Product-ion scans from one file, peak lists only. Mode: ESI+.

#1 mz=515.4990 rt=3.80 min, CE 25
mz,intensity
55.019,61
57.071,3
71.086,2
73.029,5
89.006,32
115.021,24
143.016,100
161.027,7
329.214,49
347.225,7

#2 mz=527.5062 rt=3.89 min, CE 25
mz,intensity
89.060,4
113.108,100
133.086,3

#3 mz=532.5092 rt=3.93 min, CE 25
mz,intensity
55.019,46
57.071,2
71.086,2
73.029,4
89.006,24
115.021,19
143.016,100
161.027,7
329.214,17
347.225,3
515.413,86

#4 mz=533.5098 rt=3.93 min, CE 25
mz,intensity
55.019,37
56.022,5
73.029,3
89.006,21
90.009,2
115.021,14
116.025,3
143.016,74
144.019,17
161.027,5
329.214,7
330.218,10
516.416,100

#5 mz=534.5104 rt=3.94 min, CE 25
mz,intensity
55.019,94
56.022,10
57.023,2
57.071,6
71.086,4
73.029,8
85.102,2
89.006,29
90.009,5
91.002,22
115.021,20
116.025,7
117.017,19
143.016,86
144.019,39
145.012,100
161.027,7
162.030,2
163.022,8
329.214,3
330.218,10
331.210,18
331.220,8
349.220,3
516.416,3
517.408,56
517.418,94

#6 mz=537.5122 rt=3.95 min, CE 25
mz,intensity
299.061,100

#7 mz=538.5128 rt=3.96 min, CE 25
mz,intensity
89.060,29
133.086,17
167.055,18
264.268,31
283.263,100
299.061,23
301.058,22
520.509,21

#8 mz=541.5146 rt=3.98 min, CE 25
mz,intensity
87.045,44
89.060,100
127.123,66
133.086,61
202.107,40
215.128,51
267.211,43

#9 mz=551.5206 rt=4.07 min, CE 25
mz,intensity
57.071,19
89.060,2
327.078,53
383.140,48
439.203,58
495.265,100

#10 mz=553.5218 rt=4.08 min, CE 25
mz,intensity
497.272,100

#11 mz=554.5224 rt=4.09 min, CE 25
mz,intensity
87.045,43
89.060,100
133.086,47
255.232,58

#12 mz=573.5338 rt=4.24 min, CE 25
mz,intensity
59.061,100

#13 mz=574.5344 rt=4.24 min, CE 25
mz,intensity
59.061,100
60.056,14
60.065,6
199.133,4

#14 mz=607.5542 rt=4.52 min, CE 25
mz,intensity
57.071,12
87.045,2
89.060,3
221.110,9
327.077,28
383.140,46
439.203,50
495.265,100
551.328,41

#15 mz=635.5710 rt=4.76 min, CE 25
mz,intensity
89.060,6
133.086,3
221.111,100
337.273,3
338.277,3
553.369,4
600.506,2
618.517,4

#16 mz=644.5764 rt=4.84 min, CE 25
mz,intensity
130.159,11
230.248,100
258.279,4
264.268,4

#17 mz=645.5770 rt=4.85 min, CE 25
mz,intensity
89.060,3
130.159,14
131.162,3
230.248,100
231.251,57
258.279,4
259.282,3
264.268,3
265.272,3
627.502,3

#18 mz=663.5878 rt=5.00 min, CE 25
mz,intensity
57.071,13
327.077,18
383.140,50
439.202,68
495.265,100
551.327,69
607.389,35

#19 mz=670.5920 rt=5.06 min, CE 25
mz,intensity
89.060,4
105.070,7
119.086,3
133.086,2
256.263,100
256.299,3
283.263,11
284.294,3
653.441,4

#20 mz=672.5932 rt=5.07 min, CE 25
mz,intensity
57.071,2
89.060,4
133.086,2
158.190,23
256.263,5
257.259,2
257.267,4
258.243,5
258.279,100
286.310,5
672.596,3

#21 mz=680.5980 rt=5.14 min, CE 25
mz,intensity
57.071,5
327.078,4
383.140,18
439.203,41
495.265,55
551.328,44
607.390,42
663.453,100

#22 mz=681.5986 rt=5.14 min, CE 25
mz,intensity
57.071,4
89.060,2
383.140,8
384.144,9
439.203,14
440.206,24
495.265,14
496.269,37
551.328,8
552.331,30
607.390,3
608.394,31
664.456,100

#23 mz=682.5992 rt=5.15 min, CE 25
mz,intensity
57.071,4
87.045,4
89.060,7
119.086,3
133.086,4
167.058,2
227.200,3
337.273,4
383.140,3
384.144,8
385.147,5
409.162,2
437.193,3
439.203,6
440.206,18
441.209,16
495.266,4
496.269,20
497.272,27
552.332,11
553.335,26
608.394,7
609.397,30
665.459,100

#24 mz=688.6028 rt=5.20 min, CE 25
mz,intensity
87.045,2
89.060,5
133.086,3
174.185,100
274.274,8

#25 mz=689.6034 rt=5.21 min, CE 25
mz,intensity
87.045,4
89.060,8
133.086,4
174.185,100
175.189,31
184.073,10
274.274,5
275.277,4

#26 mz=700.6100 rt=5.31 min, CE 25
mz,intensity
57.071,5
71.086,4
89.060,2
186.221,100
199.133,3
286.274,2
286.310,19

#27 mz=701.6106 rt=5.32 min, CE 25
mz,intensity
57.071,6
71.086,5
85.102,3
89.060,3
184.073,4
186.222,100
187.225,38
199.133,2
286.310,14
287.313,10

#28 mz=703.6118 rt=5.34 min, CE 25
mz,intensity
60.082,2
86.097,9
89.060,3
125.000,4
184.073,100
186.222,4
187.225,2

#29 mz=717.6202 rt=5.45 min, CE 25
mz,intensity
60.082,2
81.070,2
86.097,9
89.060,2
95.086,2
125.000,4
184.073,100
202.216,26
203.220,10
576.506,18

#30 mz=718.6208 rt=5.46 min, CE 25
mz,intensity
60.082,2
86.097,10
125.000,5
184.073,100
577.518,2

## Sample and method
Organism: Mus musculus
MS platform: Thermo Q Exactive Plus Orbitrap
Preparation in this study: Liver homogenized in water, extracted with CHCl3/MeOH with internal standards, phase separation with ammonium acetate; direct infusion ESI positive on Q Exactive Plus, LipidXplorer quantification.
Study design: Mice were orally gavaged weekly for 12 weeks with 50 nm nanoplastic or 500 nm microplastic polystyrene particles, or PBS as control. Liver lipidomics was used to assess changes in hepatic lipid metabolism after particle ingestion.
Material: liver
Time: 12 weeks
Treatment: vehicle (PBS)
Sample: sample source: Liver
Study: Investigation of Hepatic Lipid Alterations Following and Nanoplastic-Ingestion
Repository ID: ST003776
